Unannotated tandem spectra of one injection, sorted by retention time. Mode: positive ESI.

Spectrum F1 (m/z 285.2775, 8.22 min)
285.2751 100
177.1413 7
247.2392 7
251.2356 7
164.1245 7
249.1539 7
149.1360 6
89.0615 5
283.1446 5
153.1299 5

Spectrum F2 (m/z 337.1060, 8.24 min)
247.2137 100
151.1094 94
98.1053 91
226.1582 77
281.1308 73
293.2039 68
293.2508 67
293.3037 65
335.2705 55
263.2044 54

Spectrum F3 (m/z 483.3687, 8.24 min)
481.3540 100
86.0940 26
313.2804 22
225.1191 21
449.2249 21
408.4394 20
451.2557 20
85.1053 20
211.1651 20
268.2245 20

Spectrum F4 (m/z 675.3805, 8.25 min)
673.4600 100
117.0900 41
555.4155 39
91.0503 33
556.4350 28
417.2172 27
167.1098 26
580.3448 26
283.2503 26
237.0977 25

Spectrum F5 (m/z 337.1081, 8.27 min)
337.1068 100
298.3135 44
121.0990 12
261.2662 10
299.1649 9
335.1767 9
169.1065 8
247.2449 8
117.0861 7
185.1584 7

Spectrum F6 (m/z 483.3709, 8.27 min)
483.3667 100
481.3711 95
229.1489 25
181.1223 19
175.0696 18
427.3528 17
83.0521 15
111.0792 14
267.0782 13
480.3633 13

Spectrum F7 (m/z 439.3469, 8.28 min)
439.3441 100
109.1036 14
163.0837 13
199.1561 12
95.0491 11
437.3462 10
136.1242 10
267.1879 9
293.1553 9
121.1000 9

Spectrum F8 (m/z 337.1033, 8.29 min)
337.1076 100
298.3175 35
201.1792 17
171.1081 13
318.2978 10
335.2285 10
317.2141 9
126.1074 9
279.1477 8
261.2347 7

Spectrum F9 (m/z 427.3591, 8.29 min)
135.1184 100
143.0679 98
163.1530 81
427.3644 80
95.0860 67
425.3683 67
425.3120 61
205.1953 49
206.2079 47
311.2733 47

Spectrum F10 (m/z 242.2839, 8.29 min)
242.2845 100
242.2494 6
241.2313 5
242.3631 2
242.4883 2

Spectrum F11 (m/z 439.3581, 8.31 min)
439.3552 100
149.0546 8
255.1322 7
177.1648 7
437.3144 7
217.1596 7
233.1422 6
139.0665 6
421.3385 6
95.0496 6

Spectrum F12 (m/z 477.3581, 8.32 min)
169.1794 100
324.1988 96
209.1122 80
475.3362 74
261.2358 72
475.3945 67
137.1057 65
219.1619 64
419.1526 62
87.0489 61

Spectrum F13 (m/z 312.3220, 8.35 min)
97.1033 100
101.0788 75
270.2855 75
279.2456 68
115.0726 59
223.1984 58
100.0828 57
101.0616 54
111.0701 54
167.1319 53

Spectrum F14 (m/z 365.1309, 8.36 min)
365.1357 100
363.2248 16
237.1137 14
149.1335 11
123.1126 10
275.1548 9
326.3298 9
177.1205 8
347.2179 8
275.2789 7

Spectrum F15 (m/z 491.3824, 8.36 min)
235.1649 100
235.1222 36
231.2615 25
432.3492 21
489.3958 20
193.0807 19
205.1384 19
321.2885 18
189.0886 17
266.2254 17

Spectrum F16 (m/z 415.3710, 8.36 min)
109.1131 100
163.1229 86
173.0999 79
145.1039 70
159.1314 70
267.1152 68
413.3656 67
175.1251 65
307.2441 64
213.1707 62

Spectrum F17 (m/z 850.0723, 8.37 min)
808.0474 100
847.6238 45
847.6760 34
676.0077 29
808.9552 25
847.5519 24
413.3033 24
677.9576 22
333.1591 21
467.4011 20

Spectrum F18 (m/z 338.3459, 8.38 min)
321.3114 100
111.1212 65
107.0765 51
163.1714 50
97.0969 48
303.3388 48
151.1434 38
123.1076 36
95.0762 35
169.0750 35

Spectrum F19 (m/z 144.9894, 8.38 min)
121.9676 100
144.9894 58
86.0974 22
131.9544 17
131.9700 15

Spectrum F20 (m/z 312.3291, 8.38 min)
312.3329 100
151.1060 25
97.0954 23
296.1891 22
213.1770 20
99.1220 17
161.0534 17
219.1960 16
261.1691 15
123.1069 13

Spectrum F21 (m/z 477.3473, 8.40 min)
475.2903 100
281.2658 49
171.0063 47
187.1266 47
108.0662 41
243.1275 40
303.2340 40
247.2010 34
211.2069 33
475.3777 30

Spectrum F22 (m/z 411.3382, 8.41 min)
395.3886 100
396.3902 93
127.0859 91
91.0595 87
395.3087 86
396.2739 86
159.0926 82
263.2104 78
157.1112 76
141.1131 75

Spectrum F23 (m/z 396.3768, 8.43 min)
159.1125 100
145.0952 93
133.0947 57
95.0815 49
173.1289 45
147.1113 39
187.1454 39
227.1736 29
107.0823 29
161.1301 29

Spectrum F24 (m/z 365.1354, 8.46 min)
365.1393 100
166.0766 22
363.2852 19
223.0714 19
181.1411 19
183.0980 15
267.1315 15
307.3151 14
207.2065 13
95.0834 13

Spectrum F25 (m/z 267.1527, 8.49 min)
99.1298 100
209.1172 93
169.0493 87
250.2029 41

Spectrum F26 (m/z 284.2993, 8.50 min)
95.0936 100
97.0918 100
224.2334 98
121.0970 92
266.3135 89
205.1493 87
225.0884 83
243.1155 83
135.1193 77
266.2828 70

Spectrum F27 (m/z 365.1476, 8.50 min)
365.1461 100
363.1895 24
121.0752 15
267.2587 13
245.2374 11
216.0905 10
277.0904 9
324.2043 9

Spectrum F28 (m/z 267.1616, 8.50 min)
267.1638 100
179.0981 18
111.0828 13
249.1539 12
249.1127 10
203.1812 4

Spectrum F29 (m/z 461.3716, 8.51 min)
205.1191 100
95.0800 97
161.1283 77
445.3294 77
243.2073 76
139.1192 74
115.0839 73
445.2726 73
224.1461 71
265.0320 71

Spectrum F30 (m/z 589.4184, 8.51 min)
589.4139 100
333.1908 38
377.2739 14
157.1198 14
113.1052 13
307.1805 12
254.1749 12
235.2028 12
189.1796 11
335.2185 11

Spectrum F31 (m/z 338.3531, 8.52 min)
321.3025 100
111.0784 86
191.1766 80
149.0550 77
243.2000 72
180.1837 70
281.0068 70
224.2140 68
303.2885 66
297.0468 65

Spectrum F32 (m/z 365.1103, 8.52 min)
365.1146 100
363.2502 24
99.0734 22
163.1440 22
181.1198 22
263.2281 21
197.1349 18
157.1077 17
309.1434 17
209.0709 16

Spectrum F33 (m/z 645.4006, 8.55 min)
643.3956 100
347.1725 54
205.1008 52
341.1758 49
283.2394 39
643.4508 39
117.0875 37
199.1118 37
87.0274 37
306.1579 37

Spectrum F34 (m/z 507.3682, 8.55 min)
507.3699 100
223.1115 89
223.1497 79
224.1252 60
97.0775 34
455.3137 28
160.1080 28
207.0755 28
143.0608 23
95.0843 21

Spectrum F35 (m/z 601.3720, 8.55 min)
584.4957 100
599.3831 100
585.4551 95
313.2448 93
411.3253 87
369.2597 83
411.3785 80
583.3995 76
599.4268 75
345.1627 72

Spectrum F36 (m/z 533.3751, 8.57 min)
348.1193 100
137.1333 99
195.1191 96
531.3231 92
113.1018 91
249.1126 89
175.1417 85
281.2381 80
117.0777 78
311.2484 72

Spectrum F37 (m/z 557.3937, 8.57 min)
555.4286 100
257.2122 67
101.0622 50
555.3320 48
554.4612 42
188.1178 41
523.3710 40
221.1480 39
282.2884 38
301.1918 38

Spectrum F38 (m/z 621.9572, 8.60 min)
619.4852 100
619.3965 97
275.1998 68
171.1332 62
135.1214 61
290.8650 51
494.0277 47
159.1061 47
179.0801 44
81.0231 43

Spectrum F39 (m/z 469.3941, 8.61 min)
450.4146 100
451.3045 68
432.3885 56
167.1383 54
123.0403 52
393.2314 50
467.3317 48
467.3817 46
466.4071 44
451.3755 40

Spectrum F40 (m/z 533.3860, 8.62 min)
531.3751 100
183.1073 45
104.9899 43
235.2123 42
277.1107 38
531.4307 36
218.1105 35
109.0983 32
280.2569 32
153.0882 31

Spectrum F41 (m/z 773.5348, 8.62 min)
773.5308 100
184.0718 15
771.5562 7
756.5581 6
771.5154 6
165.0984 5
461.3130 4
109.0987 3
533.3714 3
217.2157 3

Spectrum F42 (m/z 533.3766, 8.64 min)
533.3708 100
531.3934 5
531.3722 5
296.2570 5
277.1354 5
263.2344 5
531.2954 4
262.2478 4
280.2556 4
516.4569 4

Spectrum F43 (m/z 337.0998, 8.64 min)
337.0984 100
198.1374 15
172.0700 13
335.1663 13
321.2995 13
211.2081 11
196.1161 11
199.1525 11
322.3211 10
184.1732 10

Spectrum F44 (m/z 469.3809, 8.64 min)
285.2902 100
96.0909 88
308.1107 84
467.3800 84
409.3414 77
271.2556 75
451.3929 73
195.0567 65
124.0849 62
367.2239 58

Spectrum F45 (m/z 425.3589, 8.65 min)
124.0787 100
193.1643 76
274.2628 73
133.1063 65
423.2834 58
177.1800 57
124.1042 56
257.2558 56
349.2297 55
410.4488 55

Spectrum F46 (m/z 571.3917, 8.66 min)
173.1465 100
115.1073 78
117.0878 50
233.1658 37
175.1248 35
231.1876 24
214.1450 14
81.0273 13
407.2760 13
429.2672 11

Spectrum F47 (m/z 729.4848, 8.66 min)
729.4791 100
727.4877 9
153.0799 5
726.5574 5
133.0887 4
191.0966 4
201.1484 4
432.3728 4
463.2399 3
431.2507 3

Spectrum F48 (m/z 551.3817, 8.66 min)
280.2544 100
314.2518 63
259.2101 45
296.2319 34
549.3882 33
151.1053 33
191.1599 32
549.4227 32
272.2337 29
548.3754 28

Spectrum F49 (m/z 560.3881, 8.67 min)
117.0874 100
173.1473 84
175.1302 76
115.0981 45
233.1660 29
291.2026 22
350.2725 15
115.0707 14
176.1328 14
99.0723 14

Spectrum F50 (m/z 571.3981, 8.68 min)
173.1348 100
173.1596 80
115.1159 70
117.0744 58
115.0950 52
175.1384 44
231.1995 37
81.0198 34
117.0953 32
233.1313 31

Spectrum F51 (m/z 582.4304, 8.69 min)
173.1613 100
243.1769 98
415.2292 81
174.1467 73
393.3606 61
563.4031 60
247.1704 59
255.1507 56
173.1365 53
446.2497 52

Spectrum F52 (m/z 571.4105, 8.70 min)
173.1526 100
115.1121 59
117.0894 46
175.1338 32
233.1733 28
231.1969 25
81.0324 21
174.1621 19
249.2086 16
569.4101 15

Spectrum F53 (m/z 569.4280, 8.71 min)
115.1137 100
173.1550 97
117.0910 84
233.1724 59
175.1096 50
175.1338 44
185.1363 27
231.1624 23
429.2589 23
231.1998 23

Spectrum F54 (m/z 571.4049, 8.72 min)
173.1503 100
115.1104 89
317.1685 66
117.0898 44
231.1917 36
233.1726 32
175.1325 32
289.2281 20
427.2924 19
311.2147 15

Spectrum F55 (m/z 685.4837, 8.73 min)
685.4778 100
429.0818 16
282.2787 15
264.2587 11
683.4837 10
189.1065 10
285.0124 9
283.2900 8
667.6165 8
372.0939 8

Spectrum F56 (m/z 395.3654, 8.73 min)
395.3611 100
109.1000 29
376.2589 28
227.0863 26
107.0883 21
147.1179 21
377.2761 21
253.2109 21
211.0963 18
216.1402 18

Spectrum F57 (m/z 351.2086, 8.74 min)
124.0845 100
123.0786 68
295.1569 65
163.1145 57
165.1265 56
139.1087 47
251.1279 45
233.1024 44
349.2678 44
349.1407 21

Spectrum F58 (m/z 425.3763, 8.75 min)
425.3704 100
191.1793 31
161.1382 28
109.0657 27
407.3668 27
217.1837 27
409.3352 24
189.1747 24
203.1752 24
201.1645 23

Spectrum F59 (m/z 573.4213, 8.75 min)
317.1623 100
573.4205 89
115.1091 29
173.1510 29
318.1819 22
319.1809 17
226.1289 11
571.3910 11
117.0858 10
214.1539 10

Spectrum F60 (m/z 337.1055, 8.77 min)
163.1450 100
191.1773 93
240.2308 90
319.1839 74
125.0964 71
277.1036 71
201.1671 70
284.2691 70
300.2035 55
335.1830 52

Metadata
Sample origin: Homo sapiens
MS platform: maXis
Preparation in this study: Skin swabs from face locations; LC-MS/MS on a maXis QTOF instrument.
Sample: time: day 1, 8 hours after first use; material: facial skin swab; treatment: Colgate facial cleanser
Study: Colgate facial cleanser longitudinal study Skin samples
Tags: Facial cleanser, skin, temporal
